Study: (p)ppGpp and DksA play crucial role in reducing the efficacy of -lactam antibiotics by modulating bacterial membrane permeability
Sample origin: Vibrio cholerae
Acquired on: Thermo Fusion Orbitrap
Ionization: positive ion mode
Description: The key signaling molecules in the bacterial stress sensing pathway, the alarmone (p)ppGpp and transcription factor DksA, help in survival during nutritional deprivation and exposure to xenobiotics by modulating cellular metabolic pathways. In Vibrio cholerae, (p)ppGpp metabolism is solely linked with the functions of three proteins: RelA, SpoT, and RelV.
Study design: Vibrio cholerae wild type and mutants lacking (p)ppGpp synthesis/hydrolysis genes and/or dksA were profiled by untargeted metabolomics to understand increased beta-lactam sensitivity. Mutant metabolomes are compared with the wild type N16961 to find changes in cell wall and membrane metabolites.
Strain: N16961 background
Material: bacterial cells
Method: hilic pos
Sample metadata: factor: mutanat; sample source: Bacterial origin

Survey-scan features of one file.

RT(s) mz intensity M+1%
367 213.027 7.4e4 -
367 300.059 7.4e4 -
367 200.176 5.3e4 -
367 327.107 5.3e4 -
367 605.019 5.0e4 -
367 157.061 4.9e4 -
367 262.103 4.9e4 -
367 132.077 4.8e4 -
367 148.540 3.8e4 -
367 212.842 3.6e4 -
367 405.010 3.0e4 -
367 257.053 2.9e4 -
367 213.098 2.8e4 -
367 729.231 2.5e4 -
367 194.102 2.3e4 -
367 422.036 2.3e4 -
367 406.075 2.0e4 -
367 285.098 1.8e4 -
367 296.977 1.7e4 -
367 205.082 1.6e4 -
367 173.542 1.6e4 -
367 328.091 1.5e4 -
367 270.037 1.3e4 -
367 174.128 1.3e4 -
367 232.082 1.1e4 -
367 288.155 1.0e4 -
367 139.148 9.3e3 -
369 314.075 6.2e4 -
369 134.045 6.1e4 -
369 276.119 5.8e4 -
369 144.066 5.3e4 -
369 74.060 5.2e4 -
369 213.233 4.5e4 -
369 315.109 4.3e4 -
369 213.123 4.0e4 -
369 595.825 3.3e4 58
369 291.155 2.7e4 -
369 620.100 2.5e4 -
369 130.086 2.1e4 -
369 256.069 2.1e4 -
369 284.135 1.9e4 -
369 311.004 1.9e4 -
369 332.075 1.9e4 -
369 303.012 1.5e4 -
369 195.121 1.4e4 -
371 449.117 7.2e4 -
371 246.917 6.5e4 -
371 306.130 6.4e4 -
371 764.364 5.2e4 -
371 382.172 4.2e4 -
371 331.054 3.7e4 -
371 737.320 3.5e4 -
371 386.026 2.3e4 -
371 230.943 2.2e4 -
371 306.059 9.3e3 -
372 325.043 6.9e4 -
372 146.092 6.8e4 -
372 247.094 5.1e4 -
372 640.045 4.7e4 -
372 129.066 3.8e4 -
372 716.264 3.7e4 -
372 691.137 3.5e4 -
372 248.933 3.3e4 -
372 331.045 3.0e4 -
372 378.080 2.2e4 -
372 476.936 2.0e4 -
372 259.092 1.9e4 -
372 290.964 1.8e4 -
372 232.959 1.7e4 -
372 263.087 1.6e4 -
372 184.144 8.7e3 -
374 288.203 6.8e4 -
374 219.098 6.7e4 -
374 138.055 6.0e4 -
374 268.982 5.5e4 -
374 306.938 5.4e4 -
374 302.064 4.5e4 -
374 377.975 4.2e4 -
374 324.046 3.7e4 -
374 231.026 3.3e4 -
374 168.066 2.5e4 -
374 283.069 2.1e4 -
374 132.066 2.1e4 -
374 336.140 1.9e4 -
374 76.039 1.6e4 -
374 253.008 1.5e4 -
374 664.231 1.5e4 -
374 230.102 1.3e4 -
374 536.957 1.2e4 -
374 222.113 9.0e3 -
376 213.016 5.2e4 -
376 189.135 4.7e4 -
376 600.049 4.5e4 -
376 566.968 3.4e4 -
376 360.069 2.8e4 -
376 97.029 2.4e4 -
376 506.947 2.0e4 -
376 248.053 1.8e4 -
376 284.053 1.5e4 -
376 271.069 1.2e4 -
376 195.005 9.7e3 -
376 350.127 9.1e3 -
376 159.113 8.7e3 -
376 232.901 8.1e3 -
376 248.032 6.8e3 -
378 180.087 6.6e4 -
378 116.011 5.5e4 -
378 150.112 4.1e4 -
378 562.093 3.1e4 -
378 246.037 2.8e4 -
378 101.071 2.6e4 -
378 529.012 2.5e4 -
378 469.186 1.9e4 -
378 366.959 1.3e4 -
378 229.011 1.3e4 -
378 258.037 9.1e3 -
378 208.133 7.5e3 -
378 289.237 6.6e3 -
378 224.032 6.4e3 -
379 237.016 7.5e4 -
379 244.129 7.3e4 -
379 324.059 7.3e4 -
379 581.005 5.0e4 -
379 589.033 4.4e4 -
379 408.090 4.4e4 -
379 679.065 3.7e4 -
379 145.050 3.4e4 -
379 711.372 2.7e4 52
379 517.012 2.7e4 -
379 148.073 2.6e4 -
379 626.989 2.3e4 -
379 308.074 2.3e4 -
379 407.106 2.2e4 -
379 313.030 2.1e4 -
379 491.056 1.9e4 -
379 663.091 1.8e4 -
379 255.026 1.8e4 -
379 501.038 1.7e4 -
379 359.014 1.7e4 -
379 487.219 1.6e4 -
379 301.151 1.2e4 -
379 157.097 1.2e4 -
379 84.081 1.1e4 -
379 474.268 1.1e4 -
379 894.964 1.0e4 -
379 573.059 9.2e3 -
379 178.035 8.9e3 -
379 433.051 8.6e3 -
379 163.060 7.5e3 -
381 543.049 7.4e4 11
381 366.080 7.3e4 -
381 393.090 7.2e4 -
381 781.096 6.4e4 -
381 819.052 6.1e4 21
381 641.109 5.5e4 -
381 365.106 4.5e4 -
381 129.102 3.8e4 -
381 364.065 3.7e4 -
381 857.008 3.6e4 -
381 259.021 3.3e4 -
381 556.322 3.3e4 64
381 226.155 3.2e4 -
381 551.077 2.9e4 -
381 533.067 2.8e4 -
381 325.113 2.7e4 -
381 230.114 2.6e4 -
381 625.135 2.5e4 -
381 171.113 2.4e4 -
381 87.055 2.3e4 -
381 651.115 1.9e4 -
381 423.090 1.9e4 -
381 841.034 1.8e4 -
381 297.217 1.7e4 -
381 803.078 1.6e4 -
381 172.097 1.3e4 -
381 140.995 1.2e4 -
381 428.037 1.2e4 -
381 557.007 1.1e4 -
381 203.081 1.1e4 -
381 849.063 8.2e3 -
381 203.086 8.1e3 -
381 130.098 8.0e3 -
383 498.075 6.3e4 -
383 260.053 5.5e4 -
383 291.048 4.4e4 -
383 276.048 3.0e4 -
383 812.034 2.9e4 -
383 161.092 2.2e4 -
383 315.080 1.9e4 -
383 145.134 1.9e4 -
383 519.051 1.7e4 -
383 260.197 1.7e4 -
383 242.042 1.6e4 -
383 377.208 1.6e4 -
383 241.011 1.6e4 -
383 205.118 1.5e4 -
383 796.060 1.3e4 -
383 245.161 1.3e4 -
383 171.005 1.2e4 -
383 309.227 7.4e3 -
383 252.144 7.4e3 -
383 298.009 6.3e3 -
383 305.001 5.9e3 -
385 238.045 6.0e4 -
385 168.077 5.9e4 -
385 552.005 4.3e4 -
385 291.975 4.1e4 -
385 259.202 2.5e4 -
385 536.031 1.9e4 -
385 276.001 1.7e4 -
385 649.982 1.5e4 -
385 389.952 1.4e4 -
385 200.032 1.3e4 -
385 296.977 1.1e4 -
385 157.074 9.3e3 -
385 694.956 9.0e3 -
385 113.071 8.0e3 -
385 158.096 7.6e3 -
385 216.027 7.5e3 -
387 110.071 6.9e4 -
387 320.975 6.2e4 8
387 246.108 3.7e4 -
387 722.249 2.6e4 -
387 108.056 2.3e4 -
387 634.934 2.3e4 -
387 618.961 1.9e4 -
387 274.187 1.5e4 -
387 375.224 9.0e3 -
387 169.097 8.7e3 -
388 111.055 6.0e4 -
388 418.952 5.8e4 -
388 429.138 4.0e4 -
388 570.859 3.9e4 -
388 441.111 2.0e4 -
388 329.086 1.9e4 -
388 668.836 1.6e4 -
388 652.862 1.5e4 -
388 417.198 1.3e4 -
388 601.033 1.2e4 -
388 402.978 9.5e3 -
388 532.903 9.4e3 -
388 334.933 8.0e3 -
388 230.042 7.9e3 -
388 804.768 7.6e3 -
388 221.138 7.2e3 -
388 215.125 7.1e3 -
390 472.882 6.1e4 -
390 456.908 4.5e4 -
390 554.885 2.5e4 -
390 592.841 2.3e4 -
390 465.051 2.2e4 -
390 690.818 1.9e4 -
390 246.080 1.7e4 -
390 706.792 1.5e4 -
390 506.783 1.5e4 -
390 256.899 1.5e4 -
390 272.873 1.3e4 -
390 474.880 1.3e4 -
390 490.809 1.2e4 -
390 440.934 1.1e4 -
390 728.774 9.3e3 -
390 638.989 9.0e3 -
390 576.867 6.9e3 -
390 546.814 6.9e3 -
390 458.906 6.7e3 -
392 294.855 7.5e4 -
392 320.145 4.7e4 -
392 264.090 3.2e4 -
392 312.827 2.4e4 -
392 528.765 2.3e4 -
392 544.739 2.3e4 -
392 608.815 2.2e4 -
392 408.806 1.9e4 -
392 566.721 1.5e4 -
392 676.945 1.1e4 -
392 246.917 1.0e4 -
392 392.832 1.0e4 -
392 744.747 8.9e3 -
392 550.746 7.3e3 -
392 353.223 7.2e3 -
392 826.750 6.4e3 -
392 358.931 6.2e3 -
392 248.933 6.1e3 -
392 432.786 5.6e3 -
394 158.922 6.6e4 -
394 430.788 3.5e4 -
394 446.762 3.4e4 -
394 176.894 3.3e4 -
394 204.087 2.0e4 -
394 332.811 2.0e4 -
394 468.744 1.7e4 -
394 159.088 1.7e4 -
394 277.265 1.6e4 -
394 142.948 1.3e4 -
394 410.881 1.3e4 -
394 198.876 1.2e4 -
394 448.760 1.2e4 -
394 194.033 1.2e4 -
394 582.695 1.1e4 -
394 360.978 1.1e4 -
394 680.672 8.4e3 -
394 116.053 7.9e3 -
394 320.288 7.8e3 -
394 136.105 7.7e3 -
394 530.840 7.3e3 -
394 352.814 7.3e3 -
394 378.959 7.2e3 -
394 684.203 7.1e3 -
394 115.075 6.9e3 -
394 216.907 5.8e3 -
395 416.915 4.2e4 -
395 214.850 3.0e4 -
395 400.941 1.9e4 -
395 278.881 1.8e4 -
395 454.871 1.8e4 -
395 420.319 1.4e4 -
395 169.134 1.2e4 -
395 194.147 1.2e4 -
395 414.814 1.2e4 -
395 484.717 1.0e4 -
395 452.770 9.0e3 -
395 232.901 8.8e3 -
395 246.181 8.3e3 -
395 427.378 6.5e3 -
395 134.063 5.6e3 -
397 254.161 5.5e4 -
397 384.761 2.0e4 -
397 368.787 1.6e4 -
397 422.717 1.5e4 -
397 386.759 1.2e4 -
397 408.741 1.1e4 -
397 438.897 1.1e4 -
397 296.853 1.0e4 -
397 370.785 9.6e3 -
397 81.053 9.2e3 -
397 116.082 7.2e3 -
397 542.676 7.1e3 -
397 394.908 6.3e3 -
397 160.920 5.9e3 -
397 118.094 5.4e3 -
397 355.012 5.1e3 -
399 186.160 3.7e4 -
399 287.222 1.3e4 -
399 227.223 7.2e3 -
399 537.166 6.3e3 -
399 309.247 5.6e3 -
401 157.122 2.0e4 -
401 765.206 1.6e4 -
401 643.089 1.2e4 -
401 100.112 9.5e3 -
401 213.207 6.4e3 -
401 180.159 6.2e3 -
401 170.096 5.5e3 -
402 617.065 6.6e4 23
402 663.091 5.1e4 17
402 215.223 4.8e4 -
402 601.091 3.6e4 -
402 520.187 2.4e4 -
402 752.998 1.9e4 -
402 814.998 1.8e4 -
402 690.997 1.7e4 -
402 717.021 1.5e4 -
402 692.995 1.5e4 -
402 504.192 1.5e4 -
402 675.023 1.4e4 -
402 799.024 1.4e4 -
402 737.024 1.3e4 -
402 131.082 1.1e4 -
402 565.114 1.1e4 -
402 280.097 1.0e4 -
402 202.155 1.0e4 -
402 701.048 9.9e3 -
402 754.995 9.1e3 -
402 292.220 8.4e3 -
402 225.145 7.0e3 -
402 70.065 6.6e3 -
402 590.804 5.6e3 -
402 199.192 5.4e3 -
404 371.316 1.9e4 24
404 132.115 1.4e4 -
404 259.227 1.4e4 -
404 137.133 1.0e4 -
404 115.050 5.2e3 -
406 168.150 2.5e4 -
406 161.129 1.1e4 -
406 225.196 9.7e3 -
406 316.837 9.1e3 -
406 199.206 8.0e3 -
406 452.322 6.8e3 -
406 155.143 5.1e3 -
408 100.076 7.6e4 -
408 113.107 2.6e4 -
408 346.740 1.4e4 -
408 288.782 1.4e4 -
408 391.284 1.3e4 -
408 122.071 9.4e3 -
408 324.758 8.8e3 -
408 390.769 8.5e3 -
408 109.076 7.9e3 -
408 498.647 5.8e3 -
